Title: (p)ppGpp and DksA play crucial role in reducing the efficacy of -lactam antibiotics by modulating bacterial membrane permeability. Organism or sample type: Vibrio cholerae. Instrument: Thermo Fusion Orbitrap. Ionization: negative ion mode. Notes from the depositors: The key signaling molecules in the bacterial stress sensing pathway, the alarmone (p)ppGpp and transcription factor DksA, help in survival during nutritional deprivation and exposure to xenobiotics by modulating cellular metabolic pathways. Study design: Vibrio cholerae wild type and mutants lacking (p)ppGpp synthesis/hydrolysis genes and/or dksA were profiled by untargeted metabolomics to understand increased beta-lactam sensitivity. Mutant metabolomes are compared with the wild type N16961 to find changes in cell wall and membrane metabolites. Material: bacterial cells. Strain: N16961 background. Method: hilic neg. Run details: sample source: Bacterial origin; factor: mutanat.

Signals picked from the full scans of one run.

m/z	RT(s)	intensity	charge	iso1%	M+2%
474.8576	474	7.1e3	-	-	-
356.8905	474	5.9e3	-	-	-
580.8479	474	5.4e3	-	-	-
680.8747	474	5.0e3	-	-	-
360.9065	476	7.1e3	-	-	-
191.1077	476	6.9e3	-	-	-
154.0621	478	1.9e4	-	-	-
498.9020	478	7.4e3	-	-	-
558.8543	478	6.0e3	-	-	-
196.9001	478	5.3e3	-	-	-
264.9136	478	4.7e3	-	-	-
360.9324	480	2.6e4	-	-	-
259.0226	480	1.9e4	-	-	-
336.8880	480	1.9e4	-	-	-
500.8939	480	1.2e4	-	-	-
240.9079	480	8.2e3	-	-	-
296.9528	480	7.0e3	-	-	-
312.9009	480	6.2e3	-	-	-
478.9121	480	5.7e3	-	-	-
494.8208	480	5.4e3	-	-	-
564.8737	480	5.2e3	-	-	-
135.0309	480	4.9e3	-	-	-
232.9755	481	8.5e3	-	-	-
274.8874	481	6.9e3	-	-	-
375.2485	481	6.9e3	-	-	-
302.8905	481	6.5e3	-	-	-
540.8293	481	5.6e3	-	-	-
436.9198	481	5.6e3	-	-	-
638.8066	481	5.3e3	-	-	-
280.9085	481	5.1e3	-	-	-
540.9126	483	1.4e4	-	-	-
516.8677	483	1.2e4	-	-	-
696.8491	483	6.5e3	-	-	-
113.0606	483	4.8e3	-	-	-
89.0242	485	4.4e4	-	-	-
92.9278	485	4.1e4	-	-	-
238.9108	485	2.2e4	-	-	-
418.8909	485	1.3e4	-	-	-
598.8712	485	1.1e4	-	-	-
119.9468	485	1.1e4	-	-	-
396.9089	485	7.9e3	-	-	-
410.8780	485	6.0e3	-	-	-
600.8686	485	5.1e3	-	-	-
576.8244	485	4.9e3	-	-	-
116.0715	487	2.9e4	-	-	-
94.9249	487	2.5e4	-	-	-
101.0606	487	2.4e4	-	-	-
458.9095	487	1.3e4	-	-	-
420.8886	487	7.2e3	-	-	-
518.8655	487	6.4e3	-	-	-
214.8663	487	5.8e3	-	-	-
230.8976	487	5.1e3	-	-	-
274.1775	488	6.8e3	-	-	-
556.8606	488	6.3e3	-	-	-
111.0086	488	5.0e3	-	-	-
276.9499	488	5.0e3	-	-	-
314.8980	488	4.9e3	-	-	-
576.8893	488	4.7e3	-	-	-
394.8463	490	6.8e3	-	-	-
354.9167	490	6.6e3	-	-	-
143.9154	490	6.1e3	-	-	-
572.8348	490	5.6e3	-	-	-
492.8234	490	5.5e3	-	-	-
270.2158	490	5.5e3	-	-	-
224.7904	490	5.0e3	-	-	-
420.2508	490	4.8e3	-	-	-
416.8989	492	1.0e4	-	-	-
136.8916	494	1.1e4	-	-	-
532.8419	494	1.0e4	-	-	-
630.8195	494	7.3e3	-	-	-
220.8873	494	6.7e3	-	-	-
654.8640	494	5.0e3	-	-	-
134.8945	496	3.2e4	-	-	-
178.8429	497	1.6e4	-	-	-
152.0352	497	1.6e4	-	-	-
352.9192	497	1.4e4	-	-	-
159.1138	497	1.1e4	-	-	-
180.8399	497	9.9e3	-	-	-
474.9408	497	9.8e3	-	-	-
328.8748	497	7.0e3	-	-	-
396.8439	497	6.5e3	-	-	-
592.7983	497	5.3e3	-	-	-
213.1860	497	5.2e3	-	-	-
229.0120	499	8.4e3	-	-	-
494.8861	499	6.3e3	-	-	-
556.8032	499	6.1e3	-	-	-
590.8016	499	5.6e3	-	-	-
338.9890	501	2.1e4	-	-	-
434.8647	501	1.3e4	-	-	-
338.8853	501	1.0e4	-	-	-
482.8707	501	6.2e3	-	-	-
572.7772	501	5.7e3	-	-	-
596.8793	501	5.4e3	-	-	-
136.0515	501	4.7e3	-	-	-
98.9667	503	5.0e4	-	-	-
89.0242	503	4.6e4	-	-	-
154.9282	503	8.6e3	-	-	-
314.9058	504	1.0e4	-	-	-
614.8452	504	8.5e3	-	-	-
436.8625	504	7.6e3	-	-	-
